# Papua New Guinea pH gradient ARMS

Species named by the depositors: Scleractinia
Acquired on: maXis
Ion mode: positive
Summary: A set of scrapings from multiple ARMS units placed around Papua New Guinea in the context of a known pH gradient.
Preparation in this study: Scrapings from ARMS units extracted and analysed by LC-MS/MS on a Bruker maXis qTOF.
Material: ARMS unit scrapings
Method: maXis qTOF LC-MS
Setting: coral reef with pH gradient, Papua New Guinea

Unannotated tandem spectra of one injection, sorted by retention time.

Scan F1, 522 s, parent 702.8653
158.9664 22
226.9511 100
227.9588 19
362.9239 54
364.9303 17
371.1765 18
373.1653 17
430.8969 16
431.9137 17
566.2456 18
659.2862 20
660.2849 18
661.2876 17
682.4629 17

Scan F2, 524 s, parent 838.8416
200.9520 16
226.9527 48
294.9459 32
354.9064 17
362.9298 25
409.3283 14
430.9138 100
431.9153 46
432.9360 18
472.9087 14
498.9011 31
566.9150 17
639.4493 16
677.8541 17

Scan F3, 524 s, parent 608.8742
158.9699 39
169.0246 15
173.0222 16
195.0040 35
200.9527 100
217.1047 22
226.9559 17
227.9608 16
306.2112 16
404.9032 16
446.9108 15
569.3709 15
605.3822 16
606.4164 18

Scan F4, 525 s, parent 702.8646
169.0788 16
226.9525 100
228.9534 13
295.9484 12
358.3035 12
360.3105 13
362.9309 43
381.2978 13
385.0024 12
430.9112 19
482.8624 15
642.4367 13
678.3253 12
700.3909 14

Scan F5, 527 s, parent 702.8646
158.9617 13
226.9511 100
227.9525 14
286.9686 19
294.9403 15
310.9303 14
335.2002 13
362.9230 19
367.1879 16
430.9143 16
431.9350 14
499.2495 14
553.2030 15
600.4020 13

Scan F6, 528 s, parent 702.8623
158.9608 33
200.9513 14
201.9598 16
226.9515 100
227.9637 18
294.9406 14
335.1457 20
342.2474 17
362.9207 26
429.2375 16
430.9108 23
503.8940 15
637.3922 18
658.4550 14

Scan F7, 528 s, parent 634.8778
158.9654 11
197.9720 12
226.9512 100
233.1461 13
242.9312 11
258.1156 11
259.1142 11
280.8957 10
293.8840 11
362.9384 12
449.4003 13
451.3982 11
462.3688 12
576.3248 12

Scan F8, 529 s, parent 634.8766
131.0890 8
167.9706 9
175.9533 9
200.9543 8
226.9519 100
227.9587 8
251.0664 8
269.0981 10
342.2476 8
362.9312 9
362.9864 14
363.9235 8
449.3987 10
463.3838 9

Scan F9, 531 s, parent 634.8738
109.1016 13
119.0840 9
125.1314 12
158.9694 17
184.0756 10
206.0532 11
221.2235 9
226.9527 100
240.8854 9
350.2800 12
362.9287 9
450.3916 18
532.3494 9
534.3763 9

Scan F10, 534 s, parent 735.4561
113.0965 22
155.1064 40
184.0745 30
200.9627 19
226.9494 18
242.9399 21
365.2191 18
394.8781 19
427.2649 20
513.2698 17
619.3758 100
620.3835 36
621.3887 34
735.4647 84

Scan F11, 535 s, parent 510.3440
104.1066 50
189.1786 17
197.0827 15
200.9525 14
201.1406 15
271.1621 17
335.2589 15
409.2397 16
422.3307 21
476.8770 20
507.3313 15
508.3404 21
508.5449 17
510.3465 100

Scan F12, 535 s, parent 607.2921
200.9529 60
226.9516 19
249.1340 14
250.8900 10
265.9685 8
267.9274 8
336.9260 13
352.9258 8
404.9133 8
451.8765 8
530.3860 8
547.2664 21
605.1962 8
607.2947 100
